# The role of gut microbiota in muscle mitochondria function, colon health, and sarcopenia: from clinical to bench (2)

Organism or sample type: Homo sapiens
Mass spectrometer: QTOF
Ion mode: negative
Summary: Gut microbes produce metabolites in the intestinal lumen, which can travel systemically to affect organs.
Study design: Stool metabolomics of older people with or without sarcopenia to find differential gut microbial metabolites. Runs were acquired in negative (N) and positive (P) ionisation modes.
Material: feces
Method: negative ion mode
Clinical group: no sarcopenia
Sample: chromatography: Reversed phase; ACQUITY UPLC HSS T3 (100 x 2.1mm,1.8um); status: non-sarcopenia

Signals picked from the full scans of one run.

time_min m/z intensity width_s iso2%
3.83 144.045 1.0e3 4 -
3.83 116.051 6.2e2 3 -
3.83 174.056 6.1e2 3 -
3.83 368.073 5.4e2 3 -
3.83 173.076 4.7e2 2 -
3.83 403.044 4.6e2 3 -
3.83 116.035 4.4e2 3 -
3.83 281.247 3.5e2 7 -
3.83 148.040 3.5e2 2 -
3.83 258.819 3.2e2 22 -
3.83 181.839 3.2e2 4 -
3.83 393.894 2.9e2 4 -
3.83 290.078 1.0e3 5 -
3.83 306.074 1.0e3 4 -
3.83 132.046 4.7e2 4 -
3.83 203.083 4.7e2 4 -
3.83 357.118 4.4e2 2 -
3.83 243.076 3.4e2 3 -
3.84 321.073 4.7e2 4 -
3.84 219.124 3.3e2 15 -
3.84 293.077 2.5e2 2 -
3.85 361.222 5.6e2 6 -
3.85 203.129 5.1e2 4 -
3.85 190.051 3.9e2 3 -
3.86 125.097 7.1e2 3 -
3.86 225.112 3.6e2 4 -
3.87 239.093 4.8e2 2 -
3.87 273.135 3.8e2 3 -
3.87 259.068 3.8e2 2 -
3.87 175.098 3.7e2 3 -
3.87 257.009 3.6e2 6 -
3.88 123.009 8.2e2 3 -
3.88 347.113 7.6e2 3 -
3.88 199.097 5.7e2 13 -
3.88 408.093 5.7e2 3 -
3.88 231.123 4.8e2 8 -
3.88 343.083 4.3e2 4 -
3.88 345.097 4.3e2 2 -
3.88 410.108 4.1e2 2 -
3.90 365.195 4.1e2 2 -
3.90 983.989 3.3e2 11 -
3.91 167.035 6.0e2 4 -
3.91 345.134 5.6e2 3 -
3.91 243.898 4.6e2 22 -
3.91 243.124 2.8e2 6 -
3.91 245.895 2.5e2 7 -
3.91 181.938 2.1e2 4 -
3.92 209.949 9.4e2 30 -
3.92 201.025 3.2e2 7 -
3.93 352.223 5.1e2 4 -
3.93 197.903 4.9e2 30 -
3.93 299.197 4.5e2 2 -
3.93 363.941 3.2e2 9 -
3.93 331.118 5.4e2 2 -
3.93 327.893 5.0e2 2 -
3.94 121.066 8.2e2 3 -
3.94 325.896 6.1e2 2 -
3.94 398.022 5.8e2 3 -
3.94 227.129 3.9e2 3 -
3.95 125.097 6.9e2 3 -
3.95 307.118 5.8e2 6 -
3.95 166.866 5.1e2 48 -
3.95 403.102 4.4e2 3 -
3.96 187.098 4.0e2 18 -
3.97 209.082 6.5e2 2 -
3.97 187.007 6.3e2 4 -
3.97 514.892 3.2e2 8 -
3.98 198.907 4.5e2 58 -
3.98 259.119 4.2e2 2 -
3.98 194.956 3.3e2 4 -
3.98 198.809 2.5e2 6 -
3.98 261.134 4.3e2 2 -
3.99 314.061 4.9e2 4 -
3.99 439.134 3.4e2 4 -
4.00 238.074 9.7e2 4 -
4.00 305.150 5.0e2 8 -
4.00 376.923 3.9e2 2 -
4.00 111.075 3.8e2 3 -
4.00 300.943 3.3e2 2 -
4.01 241.049 8.0e2 4 -
4.01 214.030 6.5e2 3 -
4.01 203.129 6.0e2 3 -
4.01 276.021 5.8e2 3 -
4.01 320.906 5.6e2 3 -
4.02 193.050 7.8e2 2 -
4.02 347.149 7.2e2 3 -
4.02 363.940 2.4e2 4 -
4.03 365.079 1.1e3 3 -
4.03 215.129 5.9e2 41 -
4.03 453.967 5.6e2 2 -
4.03 489.944 4.5e2 2 -
4.03 93.034 4.4e2 4 -
4.03 367.077 4.3e2 2 -
4.03 374.087 4.0e2 3 -
4.03 803.331 3.7e2 2 -
4.03 983.990 3.7e2 15 -
4.03 137.025 6.8e2 6 -
4.03 491.940 4.1e2 2 -
4.03 217.851 4.0e2 18 -
4.03 395.140 3.7e2 2 -
4.03 281.248 2.4e2 7 -
4.05 331.116 3.1e2 7 -
4.06 265.046 1.1e3 3 -
4.06 256.037 4.3e2 2 -
4.07 142.066 1.1e3 4 -
4.07 132.046 9.5e2 4 -
4.07 190.051 8.0e2 4 -
4.07 405.109 7.8e2 4 -
4.07 347.104 4.8e2 3 -
4.07 160.041 4.8e2 4 -
4.07 234.040 4.7e2 3 -
4.07 375.101 4.5e2 4 -
4.07 362.054 4.2e2 2 -
4.07 435.084 3.2e2 3 -
4.08 407.124 1.3e3 3 -
4.08 236.056 1.1e3 4 -
4.08 289.043 1.0e3 4 -
4.08 324.015 8.1e2 4 -
4.08 218.046 7.8e2 3 -
4.08 437.097 7.2e2 4 -
4.08 363.098 6.8e2 3 -
4.08 439.114 6.0e2 2 -
4.08 319.108 4.3e2 3 -
4.08 346.972 4.0e2 3 -
4.08 131.038 4.0e2 3 -
4.08 232.059 3.4e2 5 -
4.08 425.132 3.3e2 2 -
4.08 380.903 2.6e2 2 -
4.08 127.871 1.1e3 5 -
4.08 191.046 9.3e2 5 -
4.08 262.025 7.0e2 5 -
4.08 286.070 5.2e2 3 -
4.08 328.042 4.5e2 4 -
4.08 172.040 4.4e2 4 -
4.08 431.120 4.4e2 2 -
4.08 382.900 4.2e2 2 -
4.08 452.109 3.9e2 2 -
4.09 195.067 5.3e2 2 -
4.10 378.118 5.5e2 3 -
4.10 1035.456 4.3e2 2 -
4.10 567.313 3.9e2 2 -
4.11 82.954 5.4e2 92 -
4.11 259.049 5.1e2 2 -
4.11 317.140 4.9e2 2 -
4.11 153.092 4.2e2 2 -
4.11 259.118 3.5e2 3 -
4.12 168.887 3.3e2 8 -
4.13 319.129 9.7e2 4 -
4.14 387.107 1.2e3 3 -
4.14 335.161 9.6e2 5 -
4.14 229.108 8.2e2 3 -
4.14 259.145 6.2e2 4 -
4.14 303.135 5.9e2 5 -
4.14 389.124 5.0e2 2 -
4.15 1036.992 3.3e2 11 -
4.16 331.118 1.1e3 3 -
4.16 285.113 6.8e2 4 -
4.16 243.898 5.5e2 29 -
4.16 170.885 4.7e2 29 -
4.16 187.861 4.0e2 18 -
4.17 289.164 8.3e2 3 -
4.17 227.129 6.5e2 3 -
4.17 213.113 4.8e2 74 -
4.17 99.082 3.7e2 5 -
4.17 367.212 9.2e2 3 -
4.17 198.808 2.3e2 2 -
4.19 343.081 8.1e2 3 -
4.19 310.129 6.3e2 3 -
4.19 198.907 4.8e2 35 -
4.19 347.113 4.1e2 2 -
4.19 258.819 3.3e2 8 -
4.20 231.123 1.2e3 3 -
4.20 179.841 6.1e2 31 -
4.20 201.889 4.9e2 28 -
4.20 341.067 4.8e2 3 -
4.20 305.149 4.4e2 2 -
4.20 113.989 3.8e2 11 -
4.20 189.857 3.2e2 7 -
4.21 98.067 3.5e2 5 -
4.22 192.958 9.1e2 29 -
4.22 245.139 4.7e2 6 -
4.22 319.190 7.8e2 2 -
4.22 217.851 4.2e2 34 -
4.22 253.827 2.6e2 7 -
4.23 241.107 3.7e2 7 -
4.23 392.098 2.8e2 2 -
4.24 173.118 4.0e2 6 -
4.25 241.144 1.2e3 2 -
4.25 335.943 4.2e2 3 -
4.25 130.066 4.1e2 2 -
4.25 254.949 3.1e2 9 -
4.26 371.919 5.9e2 2 -
4.26 119.947 4.8e2 35 -
4.26 671.289 4.0e2 2 -
4.27 333.946 6.9e2 3 -
4.27 259.049 6.0e2 3 -
4.27 369.922 5.6e2 2 -
4.27 158.847 4.5e2 90 -
4.27 229.108 3.5e2 3 -
4.27 310.129 7.5e2 3 -
